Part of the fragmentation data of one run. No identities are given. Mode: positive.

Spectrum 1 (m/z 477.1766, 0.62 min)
peaks <- data.frame(mass_to_charge = c(128.0035, 146.0158, 164.0227, 182.0346, 218.0695, 219.0686, 236.0808, 242.0986, 258.0691, 276.0758, 277.0835, 294.0852, 295.0886, 347.1156, 411.1416, 459.1705, 460.1704, 477.1736),
  int = c(5, 4, 4, 6, 7, 3, 10, 9, 21, 100, 16, 39, 9, 5, 4, 8, 5, 35))

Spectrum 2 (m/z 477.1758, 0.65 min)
peaks <- data.frame(mass_to_charge = c(128.0043, 146.0129, 200.0569, 216.1244, 218.0695, 236.0789, 242.0987, 246.0651, 249.0884, 258.0674, 267.0718, 276.0755, 277.0765, 278.0752, 294.0880, 347.1205, 429.1556, 459.1643, 477.1732),
  int = c(4, 7, 4, 4, 14, 9, 6, 5, 3, 25, 3, 100, 13, 4, 36, 4, 4, 9, 27))

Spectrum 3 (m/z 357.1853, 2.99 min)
peaks <- data.frame(mass_to_charge = c(85.0312, 97.0772, 98.0615, 114.1028, 115.0889, 131.1293, 157.1072, 163.0759, 171.0484, 187.0368, 191.0732, 219.0791, 223.0770, 235.0760, 237.0882, 247.0798, 248.0759, 263.0706, 264.0752, 265.0857, 266.0905, 276.1589, 277.1577, 291.0675, 292.0701, 357.1836),
  int = c(5, 6, 8, 14, 6, 32, 34, 6, 5, 5, 4, 8, 5, 8, 12, 23, 6, 22, 13, 100, 11, 41, 6, 70, 19, 17))

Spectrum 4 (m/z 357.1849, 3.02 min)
peaks <- data.frame(mass_to_charge = c(72.0818, 85.0286, 97.0283, 97.0759, 98.0596, 114.1030, 131.1291, 157.1091, 171.0434, 176.1072, 197.0978, 198.1081, 211.0976, 219.0792, 235.0755, 237.0920, 247.0752, 248.0758, 263.0698, 264.0750, 264.1052, 265.0866, 266.0896, 276.1576, 291.0653, 292.0683, 336.1645, 357.1853),
  int = c(3, 3, 3, 3, 8, 10, 30, 30, 7, 2, 4, 6, 4, 6, 5, 10, 18, 4, 32, 7, 3, 100, 16, 56, 69, 13, 6, 12))

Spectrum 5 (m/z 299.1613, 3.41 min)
peaks <- data.frame(mass_to_charge = c(114.1038, 129.1136, 130.0984, 131.1297, 147.0441, 147.1240, 155.0933, 173.1042, 201.0564, 207.0803, 217.0591, 235.0759, 236.0826, 250.0627, 252.0781, 262.0606, 263.0710, 264.0737, 265.0870, 267.1025, 277.0880, 278.0573, 279.0603, 280.0709, 293.0811, 294.0854, 295.0963, 296.1011),
  int = c(6, 6, 9, 5, 7, 62, 6, 20, 9, 9, 5, 15, 5, 5, 5, 5, 16, 6, 10, 17, 13, 80, 16, 6, 100, 15, 61, 9))

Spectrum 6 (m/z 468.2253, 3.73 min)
peaks <- data.frame(mass_to_charge = c(131.1276, 157.1080, 201.0576, 235.0741, 263.0708, 264.0766, 277.0867, 278.0589, 293.0823, 294.0840, 295.0966, 296.1012, 321.0763, 322.0783, 323.0724, 435.3390, 453.3441, 468.2246),
  int = c(8, 5, 3, 3, 5, 3, 6, 9, 37, 7, 28, 5, 100, 21, 3, 4, 4, 37))

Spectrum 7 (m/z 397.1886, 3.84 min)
peaks <- data.frame(mass_to_charge = c(98.0595, 114.1042, 115.0856, 119.0476, 120.0812, 131.1283, 140.0788, 147.0417, 149.0086, 157.1083, 167.1009, 176.1069, 183.0823, 213.0897, 214.0978, 239.0668, 241.0872, 242.0898, 265.0873, 267.0634, 268.0769, 338.1407, 380.1590, 397.1879),
  int = c(13, 4, 4, 17, 3, 3, 4, 3, 3, 17, 3, 4, 6, 8, 3, 10, 100, 21, 3, 5, 3, 4, 3, 39))

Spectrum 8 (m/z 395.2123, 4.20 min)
peaks <- data.frame(mass_to_charge = c(114.1021, 131.0025, 131.1333, 144.0582, 171.0443, 219.0770, 223.0730, 229.0771, 237.0904, 247.0755, 265.0868, 266.0900, 336.1580, 395.2075),
  int = c(6, 6, 6, 6, 10, 8, 4, 7, 20, 23, 100, 16, 5, 27))

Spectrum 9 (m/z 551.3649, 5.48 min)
peaks <- data.frame(mass_to_charge = c(89.0610, 102.0674, 124.0793, 133.0855, 137.0614, 143.0700, 144.0772, 161.0676, 166.0895, 177.1123, 184.0724, 218.0958, 262.1262, 279.2303, 284.1431, 353.2719, 389.3152, 390.3177, 401.3145, 429.3036, 431.3228, 432.3287, 481.2540, 515.3472, 516.3495, 525.2864, 549.3553, 551.3655),
  int = c(5, 4, 3, 17, 4, 3, 9, 3, 7, 7, 12, 3, 3, 4, 3, 4, 16, 4, 4, 5, 100, 26, 3, 6, 5, 3, 3, 52))

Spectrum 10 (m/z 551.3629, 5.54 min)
peaks <- data.frame(mass_to_charge = c(133.0863, 184.0723, 387.2038, 387.2989, 388.3047, 389.3106, 429.3087, 430.3115, 431.3224, 432.3224, 459.3240, 513.3303, 549.3493, 551.3632),
  int = c(5, 6, 5, 19, 4, 4, 100, 26, 18, 3, 3, 6, 61, 8))

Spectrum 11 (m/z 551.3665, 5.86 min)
peaks <- data.frame(mass_to_charge = c(104.1074, 184.0745, 387.2944, 389.3113, 390.3152, 401.3184, 429.3086, 430.3164, 431.3251, 432.3265, 433.3303, 515.3397, 549.3550, 551.3662),
  int = c(2, 2, 3, 13, 6, 3, 21, 3, 100, 30, 3, 7, 11, 47))

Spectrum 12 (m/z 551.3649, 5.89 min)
peaks <- data.frame(mass_to_charge = c(143.0291, 184.0705, 387.2978, 389.3131, 390.3191, 399.3014, 401.3112, 402.3258, 429.3123, 430.3106, 431.3225, 432.3286, 433.3333, 515.3491, 549.3455, 551.3675),
  int = c(3, 10, 3, 22, 8, 3, 20, 4, 15, 6, 100, 31, 3, 6, 11, 58))

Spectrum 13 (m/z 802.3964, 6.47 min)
peaks <- data.frame(mass_to_charge = c(122.0597, 140.0702, 152.0705, 170.0809, 188.0918, 206.1013, 220.0365, 294.0740, 337.2736, 338.2766, 350.1439, 478.2923, 538.2912, 539.2947, 556.3023, 557.3055, 558.3083, 568.3018, 586.3121, 587.3163, 604.3233, 605.3264, 622.3344, 640.3438, 766.3761, 767.3770, 784.3848, 802.3940),
  int = c(5, 7, 21, 4, 9, 3, 8, 7, 82, 20, 6, 6, 17, 6, 100, 34, 6, 4, 19, 6, 14, 5, 3, 3, 9, 3, 4, 8))

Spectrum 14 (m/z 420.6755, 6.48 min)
peaks <- data.frame(mass_to_charge = c(131.0024, 136.9281, 154.9424, 172.9527, 188.0909, 189.0976, 190.9605, 210.9677, 221.9853, 228.9779, 239.9933, 246.9919, 258.0037, 270.9897, 294.0069, 296.0232, 306.0012, 314.0309, 326.0287, 335.1887, 337.2049, 337.2734, 338.0318, 350.0289, 377.0997, 380.0385, 405.1313, 415.0250),
  int = c(18, 38, 66, 68, 86, 23, 45, 27, 21, 60, 83, 34, 100, 17, 37, 23, 19, 48, 18, 20, 44, 32, 21, 20, 18, 34, 18, 42))

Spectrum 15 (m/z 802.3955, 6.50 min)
peaks <- data.frame(mass_to_charge = c(122.0583, 140.0700, 152.0708, 170.0810, 188.0925, 206.1014, 220.0374, 294.0722, 337.2733, 338.2747, 350.1438, 478.2908, 481.2288, 490.2924, 538.2908, 539.2930, 540.2990, 556.3016, 557.3044, 558.3094, 568.3013, 586.3109, 587.3160, 604.3242, 605.3237, 766.3746, 784.3848, 802.3945),
  int = c(5, 10, 12, 6, 8, 6, 9, 9, 97, 21, 5, 5, 4, 4, 18, 7, 5, 100, 31, 5, 4, 17, 4, 8, 3, 6, 4, 7))

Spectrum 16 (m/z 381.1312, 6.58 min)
peaks <- data.frame(mass_to_charge = c(305.2946, 335.3058, 347.3060, 365.3168, 381.1310),
  int = c(12, 9, 7, 14, 100))

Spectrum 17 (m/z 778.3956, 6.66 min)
peaks <- data.frame(mass_to_charge = c(122.0589, 140.0692, 152.0702, 170.0825, 188.0914, 220.0361, 294.0724, 313.2738, 314.2774, 337.2758, 350.1459, 368.1562, 407.1848, 454.2902, 514.2914, 515.2952, 532.3025, 533.3076, 534.3085, 544.3012, 562.3137, 563.3165, 580.3244, 581.3220, 616.3418, 742.3768, 760.3823, 778.3987),
  int = c(5, 7, 14, 4, 9, 9, 9, 98, 20, 4, 6, 3, 10, 5, 20, 5, 100, 28, 6, 4, 20, 6, 10, 3, 4, 5, 5, 7))

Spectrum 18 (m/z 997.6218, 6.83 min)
peaks <- data.frame(mass_to_charge = c(104.1070, 184.0730, 502.3271, 520.3375, 521.3425, 522.3474),
  int = c(5, 12, 2, 100, 32, 5))

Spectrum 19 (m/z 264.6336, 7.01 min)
peaks <- data.frame(mass_to_charge = c(86.0965, 104.1083, 112.9917, 118.9218, 124.9996, 131.0013, 136.9314, 149.0132, 154.9424, 162.9487, 167.0232, 172.9521, 180.9551, 184.0725, 185.0781, 190.9629, 198.9689, 210.9684, 216.9768, 228.9795, 258.0374),
  int = c(16, 43, 26, 12, 10, 27, 28, 21, 33, 16, 10, 15, 24, 100, 10, 21, 20, 9, 34, 16, 8))

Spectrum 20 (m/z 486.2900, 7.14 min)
peaks <- data.frame(mass_to_charge = c(98.9841, 155.0101, 173.0211, 239.2376, 247.0583, 313.2734, 314.2773, 315.2791),
  int = c(5, 11, 5, 3, 2, 100, 19, 3))

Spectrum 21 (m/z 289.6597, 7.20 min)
peaks <- data.frame(mass_to_charge = c(86.0989, 104.1078, 112.9911, 125.0001, 131.0003, 136.9308, 139.0295, 149.0111, 154.9413, 167.0425, 172.9500, 180.9574, 181.0219, 184.0721, 188.9263, 190.9619, 196.9297, 198.1164, 198.9678, 214.9383, 216.9788, 228.9784, 232.9520, 237.9950, 252.9581, 256.0009, 258.0405, 274.0146),
  int = c(14, 58, 32, 26, 42, 13, 14, 27, 17, 14, 15, 16, 14, 100, 12, 23, 17, 12, 26, 25, 18, 21, 17, 15, 15, 52, 11, 22))

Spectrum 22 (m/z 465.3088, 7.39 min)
peaks <- data.frame(mass_to_charge = c(184.0718, 292.2975, 336.1939, 337.2006, 338.2119, 351.1810, 353.1971, 355.2237, 369.1927, 465.3087),
  int = c(9, 10, 5, 6, 5, 6, 12, 6, 11, 100))

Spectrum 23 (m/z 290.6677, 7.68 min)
peaks <- data.frame(mass_to_charge = c(81.0345, 95.0483, 104.1080, 124.9999, 131.0036, 131.0830, 133.1029, 135.1165, 136.9296, 149.0151, 149.0981, 151.1118, 165.1277, 172.9500, 184.0718, 190.9638, 198.1113, 198.9742),
  int = c(4, 17, 10, 6, 5, 4, 5, 4, 6, 5, 4, 100, 6, 5, 14, 7, 6, 5))

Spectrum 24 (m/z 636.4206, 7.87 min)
peaks <- data.frame(mass_to_charge = c(125.0022, 184.0733, 185.0753, 270.3156, 271.3192, 337.0965, 636.4193),
  int = c(5, 100, 6, 19, 6, 5, 11))

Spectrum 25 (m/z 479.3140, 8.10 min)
peaks <- data.frame(mass_to_charge = c(335.1944, 395.2587, 477.3679, 479.3156),
  int = c(8, 11, 7, 100))

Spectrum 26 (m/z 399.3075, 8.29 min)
peaks <- data.frame(mass_to_charge = c(184.0750, 311.2942, 312.3014, 399.3088),
  int = c(5, 12, 4, 100))

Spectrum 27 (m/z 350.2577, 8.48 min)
peaks <- data.frame(mass_to_charge = c(93.0200, 95.0849, 112.0276, 112.9889, 123.1178, 131.0029, 149.0125, 167.0230, 185.0401, 223.0472, 231.1454, 239.2414, 295.1949, 313.2048, 313.2731, 314.2103, 331.2170, 332.2170),
  int = c(4, 8, 14, 4, 4, 21, 42, 18, 4, 17, 8, 7, 11, 36, 7, 5, 100, 12))

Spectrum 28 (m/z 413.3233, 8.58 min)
peaks <- data.frame(mass_to_charge = c(86.0966, 132.0991, 135.0464, 154.0834, 284.2356, 337.2013, 338.2098, 413.3245),
  int = c(2, 4, 3, 4, 2, 5, 3, 100))

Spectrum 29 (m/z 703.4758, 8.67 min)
peaks <- data.frame(mass_to_charge = c(184.0735, 335.2223, 517.3929, 644.0052, 700.4765, 701.4532, 703.4771),
  int = c(8, 11, 6, 5, 4, 25, 100))

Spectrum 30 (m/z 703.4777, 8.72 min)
peaks <- data.frame(mass_to_charge = c(184.0739, 306.2759, 353.2299, 700.4449, 701.4616, 703.4736),
  int = c(19, 10, 6, 5, 43, 100))

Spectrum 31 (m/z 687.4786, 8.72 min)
peaks <- data.frame(mass_to_charge = c(333.2045, 335.2158, 684.4462, 685.4641, 687.4787),
  int = c(4, 5, 9, 100, 79))

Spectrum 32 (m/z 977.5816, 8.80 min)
peaks <- data.frame(mass_to_charge = c(184.0720, 282.2795, 306.2806, 307.2810, 308.2969, 334.2495, 335.2549, 337.2727, 338.2809, 339.2882, 351.2502, 369.2536, 575.5002, 576.5054, 577.5153, 599.5075, 613.4855, 614.4866, 615.4864, 631.4921, 632.4944, 683.3627, 697.3323, 839.5212, 974.5778, 975.4855, 977.5792),
  int = c(1, 2, 20, 5, 2, 1, 1, 5, 3, 2, 1, 1, 9, 4, 2, 1, 2, 2, 3, 1, 1, 2, 1, 1, 2, 1, 100))

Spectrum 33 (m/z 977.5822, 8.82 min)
peaks <- data.frame(mass_to_charge = c(184.0727, 229.1421, 259.2075, 260.2087, 263.2335, 282.2785, 306.2782, 307.2841, 308.2904, 333.2422, 334.2397, 335.2540, 336.2562, 337.2750, 338.2834, 339.2868, 488.2701, 505.3420, 575.5052, 576.5068, 577.5188, 614.4921, 683.3625, 697.3378, 698.3331, 699.3601, 975.5642, 977.5793),
  int = c(1, 1, 1, 2, 1, 1, 15, 2, 1, 1, 1, 1, 1, 2, 1, 1, 1, 1, 8, 2, 1, 1, 2, 3, 1, 1, 3, 100))

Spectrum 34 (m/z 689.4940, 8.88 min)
peaks <- data.frame(mass_to_charge = c(184.0740, 335.2197, 337.2368, 338.2356, 391.2465, 393.2593, 686.4603, 687.4802, 689.4946),
  int = c(1, 5, 9, 2, 3, 6, 2, 62, 100))

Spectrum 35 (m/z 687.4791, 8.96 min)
peaks <- data.frame(mass_to_charge = c(125.0010, 184.0731, 185.0782, 304.2622, 333.2056, 335.2183, 337.2375, 351.2128, 375.2522, 391.2445, 545.4550, 684.4532, 685.4634, 687.4811),
  int = c(2, 97, 4, 7, 2, 10, 5, 3, 2, 3, 3, 3, 33, 100))

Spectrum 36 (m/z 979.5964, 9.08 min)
peaks <- data.frame(mass_to_charge = c(261.2209, 306.2792, 335.2561, 336.2605, 337.2727, 338.2766, 339.2855, 489.2792, 489.7825, 490.2798, 575.5020, 576.5029, 615.4974, 616.5011, 617.5093, 683.3612, 684.3663, 699.3513, 976.5883, 977.0825, 979.5948),
  int = c(1, 3, 1, 1, 2, 1, 1, 2, 2, 1, 2, 1, 1, 2, 1, 3, 1, 1, 1, 1, 100))

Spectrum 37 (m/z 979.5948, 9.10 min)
peaks <- data.frame(mass_to_charge = c(261.2213, 306.2814, 307.2843, 335.2580, 336.2651, 337.2738, 338.2788, 339.2841, 489.2778, 489.7802, 490.2887, 575.5046, 576.5039, 598.4932, 615.4969, 616.5006, 617.5035, 683.3615, 684.3652, 699.3572, 700.3571, 979.5949),
  int = c(1, 3, 1, 1, 1, 2, 1, 1, 3, 1, 1, 2, 1, 1, 1, 2, 1, 2, 1, 2, 1, 100))

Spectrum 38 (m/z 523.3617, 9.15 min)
peaks <- data.frame(mass_to_charge = c(184.0726, 189.1141, 245.1382, 339.2902, 381.3278, 523.3581),
  int = c(27, 5, 6, 12, 6, 100))

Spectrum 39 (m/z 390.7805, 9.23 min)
peaks <- data.frame(mass_to_charge = c(86.0967, 91.0530, 95.0841, 119.0845, 124.0390, 124.9982, 133.1017, 147.1168, 184.0730, 185.0805, 236.2408, 264.2706, 362.3492, 372.3297, 389.2372),
  int = c(3, 4, 3, 11, 6, 13, 5, 4, 100, 6, 3, 3, 6, 3, 3))

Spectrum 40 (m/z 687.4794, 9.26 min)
peaks <- data.frame(mass_to_charge = c(165.1239, 184.0715, 261.2188, 319.2216, 335.1600, 335.2179, 336.2230, 337.2345, 338.2421, 349.2408, 351.2115, 353.2263, 353.2686, 354.2749, 375.2506, 376.2545, 391.2454, 392.2459, 393.2619, 394.2598, 409.2695, 573.3720, 587.3889, 684.3915, 684.4519, 685.4650, 687.4797),
  int = c(1, 1, 1, 3, 1, 11, 3, 10, 2, 1, 1, 1, 1, 1, 5, 1, 10, 2, 5, 1, 1, 1, 1, 1, 3, 13, 100))

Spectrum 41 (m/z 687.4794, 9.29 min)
peaks <- data.frame(mass_to_charge = c(107.0868, 184.0752, 279.2284, 319.2227, 335.2188, 337.2355, 337.2790, 353.2698, 354.2784, 375.2548, 391.2426, 392.2528, 393.2659, 573.3774, 684.4521, 684.5202, 685.4579, 687.4796),
  int = c(1, 1, 1, 3, 4, 3, 1, 2, 1, 1, 2, 1, 2, 1, 2, 1, 8, 100))

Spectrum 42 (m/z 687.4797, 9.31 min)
peaks <- data.frame(mass_to_charge = c(184.0718, 261.2240, 279.2332, 319.2297, 335.2198, 336.2213, 337.2347, 351.2127, 353.2670, 391.2439, 393.2589, 573.3724, 574.3760, 587.3869, 684.4539, 685.4644, 687.4802),
  int = c(1, 1, 1, 1, 2, 1, 2, 1, 1, 2, 1, 1, 1, 1, 2, 6, 100))

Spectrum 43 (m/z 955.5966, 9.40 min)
peaks <- data.frame(mass_to_charge = c(261.2199, 262.2217, 277.2166, 278.2159, 313.2759, 314.2777, 335.2582, 336.2542, 337.2747, 338.2764, 351.2538, 477.2731, 592.4941, 613.4886, 614.4726, 659.3596, 660.3558, 699.3543, 700.3588, 793.5383, 955.5952),
  int = c(1, 1, 1, 1, 2, 1, 2, 1, 3, 1, 1, 1, 1, 2, 1, 1, 1, 2, 1, 1, 100))

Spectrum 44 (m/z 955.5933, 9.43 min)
peaks <- data.frame(mass_to_charge = c(184.0735, 243.2132, 261.2202, 262.2258, 263.2300, 277.2150, 278.2225, 313.2765, 314.2767, 335.2573, 336.2676, 337.2734, 338.2736, 351.2531, 575.4948, 613.4819, 614.4860, 659.3657, 660.3723, 699.3575, 700.3581, 793.5453, 953.5842, 955.5961),
  int = c(1, 1, 1, 1, 1, 3, 1, 2, 1, 1, 1, 3, 1, 1, 1, 4, 1, 1, 1, 2, 1, 1, 2, 100))

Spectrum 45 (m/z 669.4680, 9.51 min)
peaks <- data.frame(mass_to_charge = c(109.1044, 261.2219, 311.2955, 317.2082, 319.2208, 335.2210, 335.2621, 337.2770, 338.2755, 373.2345, 375.2457, 409.2496, 622.0303, 665.4973, 666.3311, 666.4992, 667.4569, 669.4697),
  int = c(1, 1, 1, 2, 1, 1, 2, 1, 1, 3, 2, 1, 2, 2, 1, 40, 12, 100))

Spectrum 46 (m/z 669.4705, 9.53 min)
peaks <- data.frame(mass_to_charge = c(125.0975, 133.1022, 227.1272, 261.2224, 317.2091, 318.2101, 319.2246, 333.2055, 335.1848, 335.2195, 335.2562, 337.2761, 373.2348, 374.2333, 375.2497, 391.2511, 483.3642, 622.0251, 653.4594, 665.4974, 666.4980, 667.4528, 669.4698),
  int = c(1, 1, 1, 1, 5, 1, 2, 1, 1, 1, 2, 1, 3, 1, 2, 1, 1, 1, 1, 1, 9, 11, 100))

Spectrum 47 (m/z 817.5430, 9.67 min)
peaks <- data.frame(mass_to_charge = c(184.0735, 185.0752, 261.2203, 335.2568, 336.2628, 337.2735, 338.2777, 339.2812, 499.3225, 521.3076, 522.3133, 537.3012, 538.3091, 639.4921, 817.5422),
  int = c(17, 1, 1, 1, 1, 1, 1, 1, 1, 7, 2, 5, 1, 1, 100))

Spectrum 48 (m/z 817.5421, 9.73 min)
peaks <- data.frame(mass_to_charge = c(86.0969, 146.9822, 184.0735, 185.0764, 337.2712, 521.3090, 522.3212, 537.3065, 538.3119, 637.4801, 638.4825, 639.4931, 761.4725, 762.4740, 763.4819, 814.5507, 815.5249, 815.6958, 817.5410),
  int = c(3, 3, 99, 7, 2, 7, 2, 7, 2, 13, 5, 6, 9, 3, 4, 2, 11, 3, 100))

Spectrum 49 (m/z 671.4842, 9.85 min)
peaks <- data.frame(mass_to_charge = c(184.0735, 317.2083, 333.2030, 335.2202, 373.2354, 391.2460, 669.4688, 671.4841),
  int = c(38, 2, 4, 8, 2, 3, 87, 100))

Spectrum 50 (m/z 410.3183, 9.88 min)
peaks <- data.frame(mass_to_charge = c(81.0702, 95.0857, 107.0829, 109.1017, 123.0808, 135.1163, 137.1339, 147.1138, 150.0684, 151.0753, 152.0806, 163.0766, 163.1488, 164.0828, 165.0922, 177.0884, 177.1619, 189.0905, 190.0955, 191.1084, 192.1101, 203.1053, 205.1233, 206.1273, 217.1232, 231.1359, 408.4553, 410.3198),
  int = c(6, 4, 4, 4, 3, 4, 3, 3, 14, 100, 9, 5, 4, 2, 3, 4, 3, 14, 6, 21, 3, 9, 5, 5, 4, 4, 3, 3))

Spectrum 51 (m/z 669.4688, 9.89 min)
peaks <- data.frame(mass_to_charge = c(184.0744, 264.2674, 313.2186, 317.2093, 333.2072, 335.2232, 337.2682, 353.2285, 354.2296, 373.2318, 388.2509, 389.2331, 391.2477, 410.2653, 546.4847, 575.5083, 622.0364, 665.4918, 666.4982, 667.4013, 667.5034, 669.4698),
  int = c(8, 6, 2, 3, 4, 3, 3, 3, 3, 2, 2, 2, 3, 2, 3, 3, 4, 9, 78, 7, 20, 100))

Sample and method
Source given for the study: food metagenome
MS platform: maXis
Study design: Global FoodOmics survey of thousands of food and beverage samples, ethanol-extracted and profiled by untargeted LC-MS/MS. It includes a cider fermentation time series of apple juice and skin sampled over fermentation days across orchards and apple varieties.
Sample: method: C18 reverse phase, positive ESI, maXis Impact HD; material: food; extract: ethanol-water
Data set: GFOP - Food - Plate1-26;28
MassIVE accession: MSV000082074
